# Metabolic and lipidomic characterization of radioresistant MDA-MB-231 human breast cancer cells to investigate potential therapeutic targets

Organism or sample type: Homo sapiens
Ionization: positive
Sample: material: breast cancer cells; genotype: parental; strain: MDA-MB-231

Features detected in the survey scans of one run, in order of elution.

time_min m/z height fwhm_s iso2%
1.16 815.8 2.1e4 9 -
1.16 960.0 2.0e4 1 -
1.16 594.0 2.0e4 3 -
1.16 535.1 1.9e4 7 -
1.16 821.5 1.8e4 6 -
1.16 704.6 2.5e4 2 -
1.16 616.6 2.2e4 10 -
1.16 748.6 2.0e4 9 -
1.16 1062.1 1.9e4 4 -
1.16 591.0 1.7e4 5 -
1.16 592.8 2.7e4 11 -
1.16 822.8 2.3e4 5 -
1.16 564.5 2.1e4 2 -
1.16 747.6 2.1e4 4 -
1.16 616.8 1.8e4 12 -
1.16 766.5 1.8e4 2 -
1.16 1087.2 1.8e4 3 -
1.17 762.8 3.7e4 1 -
1.17 608.5 3.0e4 6 -
1.17 832.9 2.7e4 6 -
1.17 783.4 2.6e4 3 -
1.17 532.4 2.4e4 1 -
1.17 775.1 2.2e4 13 -
1.17 1041.2 2.0e4 6 -
1.17 627.1 2.0e4 9 -
1.17 797.7 2.0e4 5 -
1.17 806.6 1.7e4 2 -
1.17 733.8 3.0e4 3 -
1.17 706.6 2.5e4 5 -
1.17 1043.9 2.2e4 2 -
1.17 782.5 3.2e4 4 -
1.17 747.5 2.1e4 6 -
1.17 584.8 2.0e4 2 -
1.17 828.2 1.8e4 2 -
1.17 800.2 3.5e4 3 -
1.17 895.4 2.9e4 3 -
1.17 522.3 1.9e4 7 -
1.17 895.7 3.2e4 2 -
1.17 810.5 3.0e4 11 -
1.17 811.6 2.9e4 6 -
